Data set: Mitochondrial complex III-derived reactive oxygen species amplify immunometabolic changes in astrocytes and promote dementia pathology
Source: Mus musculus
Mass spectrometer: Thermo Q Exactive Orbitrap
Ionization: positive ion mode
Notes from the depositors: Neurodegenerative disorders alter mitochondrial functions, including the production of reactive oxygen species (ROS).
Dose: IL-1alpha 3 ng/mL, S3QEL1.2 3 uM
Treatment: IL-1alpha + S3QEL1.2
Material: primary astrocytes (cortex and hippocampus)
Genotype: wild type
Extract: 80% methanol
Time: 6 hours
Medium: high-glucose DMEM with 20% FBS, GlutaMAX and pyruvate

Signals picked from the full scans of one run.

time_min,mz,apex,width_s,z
11.88,105.042,4.0e5,21,-
11.88,146.045,3.0e5,13,-
11.88,118.050,2.8e5,13,-
11.88,391.101,6.4e4,13,-
11.88,190.082,5.8e4,10,-
11.88,216.066,4.9e4,13,-
11.88,182.092,4.5e4,9,-
11.90,234.077,4.4e5,23,-
11.90,226.082,2.3e5,13,-
11.90,206.152,2.1e5,28,2
11.90,220.003,2.0e5,13,-
11.90,263.060,1.9e5,16,-
11.90,190.118,1.1e5,13,-
11.90,250.051,7.3e4,18,-
11.90,156.070,6.8e4,28,-
11.90,241.985,6.5e4,11,-
11.90,118.082,6.2e4,78,-
11.90,120.966,5.8e4,11,-
11.90,327.008,5.6e4,17,-
11.90,202.071,5.0e4,9,-
11.90,272.980,4.9e4,7,-
11.90,284.086,4.7e4,9,-
11.90,306.058,4.6e4,7,-
11.90,304.087,4.6e4,10,-
11.90,147.070,4.6e4,21,-
11.90,83.021,3.8e4,7,-
11.90,116.143,3.4e4,19,-
11.92,203.052,4.5e5,10,-
11.92,233.149,3.8e5,12,1
11.92,205.035,3.4e5,12,-
11.92,147.113,2.6e5,41,-
11.92,247.140,2.1e5,12,-
11.92,305.027,2.0e5,10,-
11.92,292.102,2.0e5,11,-
11.92,318.129,1.3e5,46,-
11.92,467.126,1.1e5,11,-
11.92,325.092,1.0e5,11,-
11.92,319.161,9.3e4,12,-
11.92,282.034,9.0e4,12,-
11.92,343.011,7.6e4,11,-
11.92,443.082,5.7e4,11,-
11.92,191.139,4.9e4,17,-
11.92,142.032,4.8e4,11,-
11.92,375.054,4.7e4,6,-
11.92,344.007,4.2e4,6,-
11.92,336.068,4.2e4,6,-
11.94,262.103,3.2e5,17,1
11.94,244.079,3.0e5,10,-
11.94,219.134,2.5e5,12,-
11.94,178.071,2.2e5,16,-
11.94,477.041,8.8e4,6,-
11.94,344.059,7.8e4,10,-
11.94,353.114,6.6e4,13,-
11.94,449.109,6.3e4,11,-
11.94,259.128,6.0e4,13,-
11.94,296.153,4.9e4,33,-
11.94,306.075,4.9e4,41,-
11.94,172.116,4.4e4,57,-
11.94,133.097,4.4e4,27,-
11.94,393.297,4.3e4,13,-
11.94,377.035,3.7e4,6,-
11.96,260.053,4.5e5,11,1
11.96,314.039,3.3e5,9,-
11.96,140.011,2.9e5,11,-
11.96,98.984,1.8e5,12,-
11.96,424.064,1.6e5,6,-
11.96,302.063,1.3e5,17,-
11.96,299.121,1.2e5,10,-
11.96,185.990,1.2e5,13,-
11.96,216.985,9.6e4,12,-
11.96,322.025,8.9e4,9,-
11.96,261.120,8.1e4,16,-
11.96,184.066,7.9e4,6,-
11.96,184.082,7.8e4,17,-
11.96,358.003,7.5e4,9,-
11.96,290.145,7.3e4,7,-
11.96,190.047,7.2e4,11,-
11.96,308.076,7.0e4,23,-
11.96,284.053,7.0e4,16,-
11.96,250.998,6.4e4,9,-
11.96,156.071,6.1e4,27,-
11.96,401.071,5.7e4,7,-
11.96,179.982,5.6e4,7,-
11.96,374.006,5.5e4,6,-
11.96,118.083,5.5e4,27,-
11.96,120.048,3.9e4,132,-
11.96,388.998,3.7e4,5,-
11.96,119.083,3.7e4,41,-
11.98,268.102,4.4e5,13,1
11.98,336.021,2.4e5,9,-
11.98,243.074,9.0e4,10,-
11.98,455.058,8.3e4,7,-
11.98,290.084,7.7e4,16,-
11.98,247.092,5.3e4,26,-
11.98,117.066,4.9e4,114,-
11.98,209.059,4.7e4,15,-
11.98,335.134,4.6e4,9,-
11.98,235.080,4.1e4,11,-
12.00,176.066,3.4e5,10,-
12.00,198.087,2.6e5,11,-
